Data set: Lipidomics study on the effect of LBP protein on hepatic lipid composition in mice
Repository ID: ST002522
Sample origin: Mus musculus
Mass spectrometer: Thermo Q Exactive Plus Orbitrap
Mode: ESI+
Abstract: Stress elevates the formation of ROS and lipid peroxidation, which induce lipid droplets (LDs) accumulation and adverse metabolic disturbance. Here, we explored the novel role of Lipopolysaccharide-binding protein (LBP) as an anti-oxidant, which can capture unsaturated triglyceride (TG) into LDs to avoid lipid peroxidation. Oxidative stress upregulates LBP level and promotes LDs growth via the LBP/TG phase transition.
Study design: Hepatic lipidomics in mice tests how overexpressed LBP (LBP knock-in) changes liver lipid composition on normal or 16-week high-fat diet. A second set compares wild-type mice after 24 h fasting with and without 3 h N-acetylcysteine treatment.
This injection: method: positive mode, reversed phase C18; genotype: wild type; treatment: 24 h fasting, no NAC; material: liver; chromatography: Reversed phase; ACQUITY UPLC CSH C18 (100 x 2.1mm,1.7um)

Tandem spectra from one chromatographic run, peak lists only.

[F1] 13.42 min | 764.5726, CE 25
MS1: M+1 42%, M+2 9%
# peak_mz	intensity [%]
102.1279	100
623.5022	30

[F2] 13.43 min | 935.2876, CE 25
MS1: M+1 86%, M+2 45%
# peak_mz	intensity [%]
81.0704	100
95.0860	64
102.1280	94
133.1011	53
184.0732	67
277.2149	54
301.2248	93
335.2195	51
653.4699	82
655.4890	57

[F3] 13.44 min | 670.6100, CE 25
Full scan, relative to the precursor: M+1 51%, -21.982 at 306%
# peak_mz	intensity [%]
670.3397	1
670.6089	100
670.8231	1
670.8760	1

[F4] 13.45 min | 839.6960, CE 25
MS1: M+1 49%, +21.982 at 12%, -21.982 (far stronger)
# peak_mz	intensity [%]
86.0967	17
146.9814	20
184.0732	6
301.2176	4
634.6492	6
656.6295	89
780.6213	100
839.6924	68

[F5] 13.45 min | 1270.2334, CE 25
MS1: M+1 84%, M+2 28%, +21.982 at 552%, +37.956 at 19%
# peak_mz	intensity [%]
250.2529	8
262.2520	66
264.2676	100
280.2625	9
282.2795	12
604.6002	36
612.6046	10
630.6176	43
644.5924	25
646.5992	12

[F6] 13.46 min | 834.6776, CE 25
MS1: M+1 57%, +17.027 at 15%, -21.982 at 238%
# peak_mz	intensity [%]
184.0728	15
207.9974	1
834.6769	100

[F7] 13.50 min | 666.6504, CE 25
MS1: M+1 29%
# peak_mz	intensity [%]
102.1278	8
264.2677	100
282.2792	16
337.2713	12
339.2873	8
369.3383	13
586.5895	8
604.6017	44
631.5676	19
648.6288	8

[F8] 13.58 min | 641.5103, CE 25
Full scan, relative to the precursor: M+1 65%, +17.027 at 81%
# peak_mz	intensity [%]
95.0859	1
293.2259	1
301.2377	1
311.2379	1
313.2726	2
337.2727	1
339.2888	1
359.2538	1
361.2710	1
641.5098	100

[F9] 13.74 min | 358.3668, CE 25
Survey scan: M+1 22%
# peak_mz	intensity [%]
144.9079	1
174.2022	1
228.1538	1
228.1754	1
301.2432	1
340.3552	1
358.3668	100

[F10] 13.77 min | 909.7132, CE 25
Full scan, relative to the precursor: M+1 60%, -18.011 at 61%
# peak_mz	intensity [%]
335.2184	6
597.4898	6
627.4534	5
653.4747	9
669.5027	7
779.6099	11
780.6224	13
821.6245	97
891.7021	22
909.7108	100

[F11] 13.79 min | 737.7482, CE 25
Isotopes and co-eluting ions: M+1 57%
# peak_mz	intensity [%]
102.1279	100
264.2681	6

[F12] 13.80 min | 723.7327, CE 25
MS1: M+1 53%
# peak_mz	intensity [%]
88.1124	100
264.2678	7

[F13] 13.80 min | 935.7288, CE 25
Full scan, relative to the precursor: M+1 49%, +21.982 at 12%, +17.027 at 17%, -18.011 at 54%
# peak_mz	intensity [%]
525.3490	7
653.4742	9
655.4899	7
695.5231	9
805.5961	59
806.6393	12
823.6381	7
847.6404	82
917.7175	23
935.7266	100

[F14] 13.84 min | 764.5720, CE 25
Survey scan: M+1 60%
# peak_mz	intensity [%]
102.1279	100
623.5025	39

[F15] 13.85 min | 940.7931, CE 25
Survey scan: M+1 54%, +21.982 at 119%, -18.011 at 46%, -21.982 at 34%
# peak_mz	intensity [%]
81.0703	73
88.1121	59
95.0858	96
102.1279	58
109.1012	51
301.2259	100
599.4999	62
601.5184	80
615.4948	85
658.5030	58

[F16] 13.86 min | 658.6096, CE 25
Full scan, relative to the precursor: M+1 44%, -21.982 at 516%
# peak_mz	intensity [%]
164.6441	1
658.6096	100

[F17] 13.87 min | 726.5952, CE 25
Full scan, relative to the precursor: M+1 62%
# peak_mz	intensity [%]
88.1125	8
658.6100	100

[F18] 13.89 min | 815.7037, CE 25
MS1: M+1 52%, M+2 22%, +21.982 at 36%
# peak_mz	intensity [%]
86.0968	4
184.0730	100
197.0804	14

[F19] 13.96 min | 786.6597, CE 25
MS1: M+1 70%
# peak_mz	intensity [%]
81.0703	5
95.0858	5
184.0730	100
489.3931	17
491.4085	7
571.4719	4
599.5021	10

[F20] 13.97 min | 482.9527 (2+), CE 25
# peak_mz	intensity [%]
140.1431	44
482.9526	32
825.7623	100
826.7650	35

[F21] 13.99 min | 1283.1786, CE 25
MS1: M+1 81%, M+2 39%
# peak_mz	intensity [%]
647.5591	7
658.6097	100

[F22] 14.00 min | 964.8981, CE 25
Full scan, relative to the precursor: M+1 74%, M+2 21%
# peak_mz	intensity [%]
140.1431	31
825.7623	40
851.7753	3
964.8994	100

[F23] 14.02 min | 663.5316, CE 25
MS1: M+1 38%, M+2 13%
# peak_mz	intensity [%]
262.2523	9
263.2550	7
341.3041	5
342.3084	4
439.2019	24
495.2647	100
551.3268	71
607.3902	41

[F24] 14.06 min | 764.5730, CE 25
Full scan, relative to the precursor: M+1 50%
# peak_mz	intensity [%]
102.1279	100
623.5029	32

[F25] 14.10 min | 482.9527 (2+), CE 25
# peak_mz	intensity [%]
140.1431	48
283.1747	4
426.3927	5
482.9527	32
825.7618	100
826.7638	30

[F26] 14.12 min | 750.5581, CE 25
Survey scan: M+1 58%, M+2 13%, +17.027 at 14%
# peak_mz	intensity [%]
88.1124	100

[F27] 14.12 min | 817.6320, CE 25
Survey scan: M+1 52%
# peak_mz	intensity [%]
95.0855	2
184.0728	49
185.0764	10
186.0773	3
301.2237	3
517.4221	4
537.3858	5
539.4038	6
619.4702	5
817.6263	100

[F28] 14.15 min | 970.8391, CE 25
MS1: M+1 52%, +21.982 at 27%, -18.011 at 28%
# peak_mz	intensity [%]
88.1123	5
102.1278	100

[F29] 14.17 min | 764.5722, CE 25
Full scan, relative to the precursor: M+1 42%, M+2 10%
# peak_mz	intensity [%]
102.1278	100
282.2779	4
623.5016	36

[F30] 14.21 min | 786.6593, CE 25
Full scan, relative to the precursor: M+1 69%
# peak_mz	intensity [%]
81.0702	4
95.0857	4
184.0729	100
489.3927	18
519.4388	6
599.5023	13

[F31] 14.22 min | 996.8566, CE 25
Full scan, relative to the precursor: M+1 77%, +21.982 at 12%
# peak_mz	intensity [%]
102.1279	100

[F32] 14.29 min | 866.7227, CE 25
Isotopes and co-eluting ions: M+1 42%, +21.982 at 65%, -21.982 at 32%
# peak_mz	intensity [%]
80.9481	100
95.0859	48
102.1277	48
184.0724	46
216.9215	98
217.0420	59
228.1568	73
301.2358	36
683.6420	42
718.4317	39

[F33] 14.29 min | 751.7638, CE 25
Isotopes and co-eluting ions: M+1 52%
# peak_mz	intensity [%]
102.1278	100
264.2678	6

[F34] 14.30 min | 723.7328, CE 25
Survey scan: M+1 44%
# peak_mz	intensity [%]
252.2678	8
264.2676	100
282.2779	15
614.6229	8
632.6324	35

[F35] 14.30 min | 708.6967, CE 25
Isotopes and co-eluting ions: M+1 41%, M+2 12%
# peak_mz	intensity [%]
88.1123	7
264.2675	14
301.2203	8
369.3493	18
439.2021	5
495.2649	77
551.3273	100
607.3900	89
632.6314	6
663.4532	52

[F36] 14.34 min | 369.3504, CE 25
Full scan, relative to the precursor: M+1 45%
# peak_mz	intensity [%]
81.0700	21
95.0855	26
109.1012	20
135.1165	23
147.1165	32
161.1320	40
175.1464	12
189.1631	12
301.2212	12
369.3492	100

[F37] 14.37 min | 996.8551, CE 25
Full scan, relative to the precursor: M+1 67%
# peak_mz	intensity [%]
102.1279	100

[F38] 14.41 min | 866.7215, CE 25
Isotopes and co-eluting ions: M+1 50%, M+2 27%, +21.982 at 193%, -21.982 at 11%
# peak_mz	intensity [%]
80.9482	73
81.0703	75
95.0856	67
109.1011	40
121.1013	47
301.2253	82
538.5186	93
569.4474	100
570.4593	56
571.4608	63

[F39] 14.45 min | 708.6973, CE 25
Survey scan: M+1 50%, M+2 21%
# peak_mz	intensity [%]
102.1277	5
339.2861	5
369.3500	7
439.2043	8
495.2652	87
551.2307	5
551.3273	100
607.3898	99
663.4528	67
673.6093	7

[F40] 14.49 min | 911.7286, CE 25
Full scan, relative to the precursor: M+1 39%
# peak_mz	intensity [%]
335.2184	7
599.5048	8
629.4683	7
655.4916	9
671.5222	5
781.5953	85
782.6390	9
823.6400	99
893.7181	34
911.7253	100

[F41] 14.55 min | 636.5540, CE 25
# peak_mz	intensity [%]
81.0704	11
95.0859	12
109.1014	8
263.2361	7
264.2678	54
265.2512	7
282.2775	10
337.2727	93
339.2879	100
601.5178	72

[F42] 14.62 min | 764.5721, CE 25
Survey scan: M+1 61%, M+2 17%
# peak_mz	intensity [%]
102.1279	100
623.5024	41

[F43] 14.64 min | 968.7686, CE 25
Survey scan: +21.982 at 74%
# peak_mz	intensity [%]
81.0703	91
88.1125	100
95.0860	77
102.1279	62
184.0737	65
301.2083	61
367.2246	67
649.5128	62
686.4834	61
688.5005	70

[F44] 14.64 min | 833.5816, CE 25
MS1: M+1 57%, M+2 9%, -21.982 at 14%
# peak_mz	intensity [%]
86.0965	4
88.1121	6
184.0728	100
185.0770	11
301.2313	6
576.5050	7

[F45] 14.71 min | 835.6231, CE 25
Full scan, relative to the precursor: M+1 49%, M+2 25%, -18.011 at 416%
# peak_mz	intensity [%]
86.0967	4
184.0729	100
185.0766	11
207.9982	4
767.6135	5
835.6136	31

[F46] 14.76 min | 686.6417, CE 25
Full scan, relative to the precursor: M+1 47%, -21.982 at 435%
# peak_mz	intensity [%]
341.3038	1
686.6407	100

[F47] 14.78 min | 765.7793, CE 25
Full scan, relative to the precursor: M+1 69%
# peak_mz	intensity [%]
102.1279	100
103.1311	5
624.5058	10

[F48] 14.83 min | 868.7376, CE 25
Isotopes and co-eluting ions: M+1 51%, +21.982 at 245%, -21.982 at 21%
# peak_mz	intensity [%]
81.0705	89
95.0857	100
109.1009	58
184.0730	65
301.2112	73
571.4690	79
573.4843	62
574.4876	74
603.5265	66
612.4684	75

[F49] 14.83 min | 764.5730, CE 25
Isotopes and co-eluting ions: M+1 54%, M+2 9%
# peak_mz	intensity [%]
102.1279	100
623.5021	29

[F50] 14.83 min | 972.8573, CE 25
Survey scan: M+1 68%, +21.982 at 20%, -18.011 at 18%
# peak_mz	intensity [%]
88.1124	5
102.1279	100
644.4728	4

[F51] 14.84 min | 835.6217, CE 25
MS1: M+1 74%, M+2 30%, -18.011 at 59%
# peak_mz	intensity [%]
86.0969	5
184.0729	100
185.0761	12
207.9977	4
301.2323	5
578.5221	6
652.5968	4
835.6227	23

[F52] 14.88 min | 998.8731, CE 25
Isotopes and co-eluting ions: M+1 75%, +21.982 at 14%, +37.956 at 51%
# peak_mz	intensity [%]
102.1279	100

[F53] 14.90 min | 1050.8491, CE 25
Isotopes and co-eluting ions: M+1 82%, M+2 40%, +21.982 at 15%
# peak_mz	intensity [%]
102.1279	100

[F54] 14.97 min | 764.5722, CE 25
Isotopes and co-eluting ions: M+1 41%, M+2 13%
# peak_mz	intensity [%]
102.1278	100
623.5020	39

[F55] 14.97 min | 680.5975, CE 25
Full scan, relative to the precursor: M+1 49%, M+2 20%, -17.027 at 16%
# peak_mz	intensity [%]
135.1165	7
147.1163	8
161.1317	9
189.1631	9
243.2099	5
369.3502	100
495.2639	20
551.3266	19
607.3890	17
663.4537	9

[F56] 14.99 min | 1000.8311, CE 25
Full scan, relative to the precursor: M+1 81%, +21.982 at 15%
# peak_mz	intensity [%]
102.1278	100

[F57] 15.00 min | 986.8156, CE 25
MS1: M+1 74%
# peak_mz	intensity [%]
88.1124	100

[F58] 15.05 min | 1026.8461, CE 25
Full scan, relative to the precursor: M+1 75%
# peak_mz	intensity [%]
102.1278	100

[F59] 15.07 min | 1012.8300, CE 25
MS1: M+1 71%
# peak_mz	intensity [%]
88.1123	100

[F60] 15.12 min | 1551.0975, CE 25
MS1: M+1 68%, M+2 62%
# peak_mz	intensity [%]
102.1279	100
599.5022	13

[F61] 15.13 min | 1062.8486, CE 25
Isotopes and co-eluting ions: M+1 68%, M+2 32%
# peak_mz	intensity [%]
88.1124	100

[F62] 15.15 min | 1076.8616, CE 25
# peak_mz	intensity [%]
102.1279	100

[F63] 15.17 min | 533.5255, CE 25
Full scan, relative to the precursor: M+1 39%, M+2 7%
# peak_mz	intensity [%]
533.3339	1
533.3737	1
533.5254	100
533.6767	1
533.7144	1

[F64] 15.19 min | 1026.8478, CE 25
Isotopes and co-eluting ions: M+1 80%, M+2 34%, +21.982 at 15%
# peak_mz	intensity [%]
102.1279	100

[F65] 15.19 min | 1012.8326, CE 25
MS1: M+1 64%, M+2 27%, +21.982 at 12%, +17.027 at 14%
# peak_mz	intensity [%]
88.1124	100

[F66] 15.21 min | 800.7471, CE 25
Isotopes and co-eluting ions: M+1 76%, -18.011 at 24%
# peak_mz	intensity [%]
184.0728	5
264.2678	100
280.2628	5
502.4969	24
782.7384	7

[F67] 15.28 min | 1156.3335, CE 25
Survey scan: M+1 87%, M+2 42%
# peak_mz	intensity [%]
184.0729	12
506.3371	100
651.5361	4
857.7548	4

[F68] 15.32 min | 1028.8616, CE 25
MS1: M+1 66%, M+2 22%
# peak_mz	intensity [%]
102.1279	100

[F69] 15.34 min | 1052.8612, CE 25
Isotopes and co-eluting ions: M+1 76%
# peak_mz	intensity [%]
102.1279	100

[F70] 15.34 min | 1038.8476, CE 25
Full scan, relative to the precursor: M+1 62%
# peak_mz	intensity [%]
88.1124	100

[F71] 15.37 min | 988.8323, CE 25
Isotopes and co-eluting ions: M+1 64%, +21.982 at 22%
# peak_mz	intensity [%]
88.1124	100
599.5024	8

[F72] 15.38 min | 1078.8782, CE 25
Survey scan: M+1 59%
# peak_mz	intensity [%]
102.1279	100

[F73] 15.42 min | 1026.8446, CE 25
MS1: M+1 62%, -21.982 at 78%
# peak_mz	intensity [%]
102.1279	100

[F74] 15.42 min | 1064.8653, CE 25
# peak_mz	intensity [%]
88.1124	100

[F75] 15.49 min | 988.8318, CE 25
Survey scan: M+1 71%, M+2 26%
# peak_mz	intensity [%]
88.1124	100

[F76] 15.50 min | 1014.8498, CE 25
# peak_mz	intensity [%]
88.1124	100

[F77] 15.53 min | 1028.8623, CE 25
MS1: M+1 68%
# peak_mz	intensity [%]
102.1279	100

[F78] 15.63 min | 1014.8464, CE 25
# peak_mz	intensity [%]
88.1123	100

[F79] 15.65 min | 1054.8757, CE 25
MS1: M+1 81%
# peak_mz	intensity [%]
102.1279	100

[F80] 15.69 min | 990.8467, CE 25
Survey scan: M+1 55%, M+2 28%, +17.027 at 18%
# peak_mz	intensity [%]
88.1124	100
102.1279	20

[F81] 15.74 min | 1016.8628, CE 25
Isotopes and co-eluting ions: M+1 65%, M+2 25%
# peak_mz	intensity [%]
88.1124	100

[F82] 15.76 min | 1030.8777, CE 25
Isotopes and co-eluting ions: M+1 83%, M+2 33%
# peak_mz	intensity [%]
102.1279	100

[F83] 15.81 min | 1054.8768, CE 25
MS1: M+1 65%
# peak_mz	intensity [%]
102.1279	100

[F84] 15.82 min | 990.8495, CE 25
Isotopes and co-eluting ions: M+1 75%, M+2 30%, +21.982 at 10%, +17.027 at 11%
# peak_mz	intensity [%]
88.1124	100
601.5182	11

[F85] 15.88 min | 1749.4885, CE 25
# peak_mz	intensity [%]
81.0703	7
95.0858	7
109.1013	5
263.2361	8
337.2724	4
571.4708	8
573.4861	33
599.5020	100
601.5182	11
879.7422	6

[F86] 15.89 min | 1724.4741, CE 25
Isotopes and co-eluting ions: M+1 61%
# peak_mz	intensity [%]
81.0703	13
95.0858	11
263.2363	10
547.4703	16
571.4711	20
572.4741	10
573.4865	20
575.5020	20
599.5024	100
600.5060	54

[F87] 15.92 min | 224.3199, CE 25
# peak_mz	intensity [%]
77.9970	71
92.3174	64
98.2816	100

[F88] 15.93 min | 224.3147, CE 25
# peak_mz	intensity [%]
75.0354	75
100.9365	64
141.4887	65
144.9120	100
184.7101	75

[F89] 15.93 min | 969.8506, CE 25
# peak_mz	intensity [%]
88.1124	100
89.1157	24
624.5068	6
901.7255	10

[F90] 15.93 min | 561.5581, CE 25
# peak_mz	intensity [%]
561.3492	1
561.5563	100
561.7207	1
561.7599	1

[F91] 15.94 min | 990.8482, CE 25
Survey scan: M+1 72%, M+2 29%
# peak_mz	intensity [%]
88.1124	100

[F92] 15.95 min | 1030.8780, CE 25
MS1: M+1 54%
# peak_mz	intensity [%]
102.1279	100

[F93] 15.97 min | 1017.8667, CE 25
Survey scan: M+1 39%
# peak_mz	intensity [%]
88.1124	100
89.1156	8

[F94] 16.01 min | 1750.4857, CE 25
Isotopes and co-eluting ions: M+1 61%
# peak_mz	intensity [%]
95.0857	22
573.4863	33
575.5022	61
576.5051	33
597.4867	61
598.4908	31
599.5023	100
600.5059	49
601.5181	56
602.5215	29

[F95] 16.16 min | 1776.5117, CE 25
# peak_mz	intensity [%]
81.0704	16
203.1788	24
269.2258	17
287.2360	19
313.2730	20
337.2726	17
575.5020	100
576.5052	50
599.5027	27
623.5023	27

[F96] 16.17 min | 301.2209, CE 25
# peak_mz	intensity [%]
110.9447	72
168.0598	100
269.9387	65

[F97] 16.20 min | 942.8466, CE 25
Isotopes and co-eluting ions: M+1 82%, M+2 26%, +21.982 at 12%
# peak_mz	intensity [%]
88.1124	100

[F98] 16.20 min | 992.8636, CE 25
# peak_mz	intensity [%]
88.1123	100
603.5335	5

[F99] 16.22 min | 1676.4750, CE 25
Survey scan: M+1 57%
# peak_mz	intensity [%]
547.4705	35
549.4863	60
550.4894	29
573.4860	59
574.4896	34
575.5016	100
576.5047	54
599.5018	17
601.5178	30
602.5223	17

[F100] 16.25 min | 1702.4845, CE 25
# peak_mz	intensity [%]
95.0858	9
547.4703	10
549.4869	19
573.4865	30
574.4897	15
575.5020	100
576.5051	50
599.5022	44
600.5054	24
601.5182	11
